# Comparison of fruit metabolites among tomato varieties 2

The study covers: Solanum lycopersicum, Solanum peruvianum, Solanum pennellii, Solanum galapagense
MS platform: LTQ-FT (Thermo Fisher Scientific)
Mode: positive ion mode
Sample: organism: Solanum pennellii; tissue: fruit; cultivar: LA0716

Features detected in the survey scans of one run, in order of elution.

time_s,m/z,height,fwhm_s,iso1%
2617,381.036,2.8e4,15,-
2617,725.449,1.7e4,7,-
2618,295.227,1.1e5,9,-
2618,379.039,1.0e5,13,-
2618,470.358,1.2e4,13,-
2620,286.238,4.2e4,9,-
2620,609.293,3.4e4,32,-
2620,382.030,1.6e4,33,-
2622,377.042,9.5e4,163,-
2622,249.206,2.7e4,136,-
2626,236.184,9.0e4,39,-
2626,309.998,2.4e4,46,-
2629,428.266,9.7e4,8,-
2629,847.511,3.8e4,14,34
2629,308.001,2.9e4,47,-
2629,388.240,1.9e4,15,-
2631,938.576,1.6e5,12,41
2631,545.346,3.1e4,13,-
2631,1123.642,1.2e4,58,-
2633,952.593,1.6e5,13,52
2633,973.519,3.7e4,15,56
2633,1083.530,1.8e4,9,-
2634,513.249,1.4e5,15,-
2634,497.274,1.2e5,13,19
2634,957.546,4.4e4,11,37
2634,899.542,4.0e4,8,-
2634,917.554,3.9e4,8,-
2634,475.284,3.4e4,13,-
2634,492.325,3.3e4,13,-
2634,443.259,2.6e4,13,-
2634,952.560,2.2e4,13,-
2634,492.331,1.5e4,8,-
2634,699.045,1.3e4,15,-
2636,966.611,1.7e5,13,45
2636,971.563,1.2e5,13,55
2636,987.538,6.9e4,15,53
2636,387.234,5.5e4,11,-
2636,707.440,3.3e4,13,-
2636,506.335,3.2e4,15,-
2636,457.258,1.3e4,8,-
2636,852.326,1.3e4,11,-
2637,1083.575,1.4e5,16,59
2637,492.311,6.9e4,15,24
2637,731.410,4.4e4,8,-
2637,458.291,2.8e4,13,-
2637,266.233,2.6e4,20,-
2637,545.387,2.4e4,6,-
2639,514.251,3.3e4,16,-
2639,725.451,2.4e4,13,-
2639,513.239,2.1e4,13,-
2639,742.480,2.1e4,13,-
2639,494.266,1.7e4,9,-
2639,691.444,1.5e4,14,-
2640,381.036,2.7e4,27,-
2642,541.283,2.4e4,26,-
2644,236.184,8.8e4,7,-
2644,853.501,4.3e4,29,54
2644,888.537,1.5e4,24,-
2646,308.001,2.3e4,13,-
2646,798.570,1.6e4,16,-
2646,540.604,1.5e4,32,77
2648,376.034,1.0e5,570,-
2648,810.901,1.3e4,13,-
2649,810.922,1.3e5,59,8
2649,236.184,9.0e4,10,-
2649,1139.662,5.0e4,58,-
2649,609.293,3.2e4,11,28
2651,540.614,7.5e4,18,85
2651,428.266,7.4e4,11,24
2651,235.182,5.7e4,15,-
2651,744.557,3.9e4,66,-
2651,1141.663,1.5e4,36,-
2653,309.999,2.1e4,32,-
2653,756.560,1.2e4,16,-
2656,492.310,4.3e4,13,-
2656,494.266,2.5e4,14,-
2656,387.243,2.0e4,17,-
2658,966.612,1.4e5,12,44
2658,513.249,1.1e5,13,-
2658,971.563,1.0e5,12,42
2658,497.274,8.6e4,13,21
2658,731.410,3.4e4,10,71
2658,811.926,1.6e4,32,-
2660,380.034,1.6e5,8,15
2660,987.538,7.5e4,12,41
2660,545.348,2.4e4,10,-
2660,850.329,1.4e4,37,-
2661,952.594,3.6e4,10,-
2661,475.285,3.1e4,12,-
2661,493.312,1.7e4,10,-
2661,966.578,1.6e4,10,58
2661,971.527,1.2e4,17,-
2661,973.519,1.2e4,10,-
2667,266.233,2.5e4,23,-
2668,540.614,5.8e4,34,-
2670,236.184,8.9e4,34,-
2670,779.573,8.4e4,56,54
2670,682.405,6.4e4,11,38
2670,485.313,4.3e4,11,-
2672,1123.686,7.4e4,216,-
2672,941.627,5.8e4,53,62
2672,854.587,3.4e4,15,-
2672,610.274,2.6e4,28,-
2672,617.504,1.8e4,30,-
2672,326.649,1.3e4,17,-
2672,673.483,1.3e4,37,-
2672,1123.643,1.2e4,9,-
2674,773.472,3.5e4,8,-
2674,609.293,3.2e4,34,-
2674,318.663,2.9e4,21,-
2674,308.001,2.5e4,34,-
2674,236.187,1.2e4,30,-
2676,617.517,1.0e5,58,39
2676,379.040,8.9e4,39,6
2676,506.298,3.8e4,13,-
2676,699.045,2.0e4,42,-
2678,958.652,6.1e4,40,48
2678,1124.690,5.6e4,137,-
2678,980.587,3.8e4,15,-
2680,471.260,3.8e4,11,-
2680,541.283,1.7e4,27,-
2681,419.317,7.9e4,73,-
2683,981.591,1.5e4,11,-
2683,419.311,1.4e4,47,-
2685,810.563,5.9e4,19,36
2685,952.591,3.1e4,8,-
2685,373.224,2.4e4,14,-
2687,380.033,1.8e5,184,-
2689,420.320,2.1e4,51,-
2691,376.046,2.2e4,579,-
2691,382.030,2.2e4,44,-
2691,591.500,1.2e4,27,-
2691,1141.670,1.2e4,27,-
2693,388.241,3.3e4,7,-
2693,1047.564,3.2e4,13,-
2693,381.037,2.3e4,31,-
2693,522.358,2.0e4,30,-
2693,236.182,1.2e4,32,-
2695,766.540,9.7e4,21,42
2695,308.002,2.2e4,23,-
2695,492.310,2.1e4,33,-
2695,378.047,1.3e4,29,-
2697,318.663,3.6e4,14,-
2698,387.234,9.5e4,12,-
2698,931.572,7.6e4,10,35
2698,497.274,4.4e4,14,-
2698,739.397,3.2e4,12,90
2698,499.330,2.4e4,12,-
2698,787.469,2.2e4,16,-
2698,1440.911,2.2e4,8,-
2698,861.532,1.9e4,16,-
2698,1048.569,1.8e4,42,-
2700,968.561,9.8e4,10,104
2700,731.411,9.0e4,12,67
2700,457.291,7.3e4,12,29
2700,723.424,2.9e4,8,-
2702,514.781,2.2e4,16,-
2702,977.046,1.8e4,8,-
2702,475.302,1.6e4,16,-
2703,380.034,1.6e5,11,-
2705,1048.068,3.4e4,42,-
2705,428.267,3.3e4,7,-
2705,634.457,2.1e4,17,-
2707,722.513,1.9e5,13,28
2707,236.184,7.9e4,9,-
2707,506.335,6.1e4,7,-
2707,743.442,3.1e4,11,-
2709,318.663,4.5e4,13,-
2711,972.570,1.8e5,8,-
2711,853.336,2.5e4,14,-
2713,966.544,9.4e4,16,41
2713,850.336,7.7e4,22,-
2713,285.134,6.5e4,8,-
2713,1205.705,6.3e4,16,215
2713,1019.644,5.9e4,16,-
2713,995.652,4.3e4,20,-
2713,978.051,2.9e4,16,95
2713,970.069,2.1e4,14,-
2715,559.366,9.1e4,18,-
2715,843.524,4.9e4,18,-
2715,1423.902,4.9e4,8,-
2715,1440.810,2.8e4,8,76
2717,369.230,7.4e4,14,-
2717,1440.932,5.5e4,16,88
2717,562.366,3.5e4,10,-
2717,1495.762,3.0e4,24,-
2717,1440.878,2.5e4,14,133
2717,458.269,1.8e4,17,-
2719,968.564,1.5e5,18,98
2719,966.648,8.1e4,20,71
2719,285.135,7.0e4,16,-
2719,1020.641,3.0e4,18,-
2719,966.678,3.0e4,14,67
2719,1083.557,2.9e4,18,-
2719,971.526,2.5e4,18,-
2719,1083.528,2.3e4,22,62
2719,559.361,2.2e4,23,-
2719,966.501,1.9e4,18,-
2721,709.473,8.0e4,14,43
2721,609.279,7.1e4,20,36
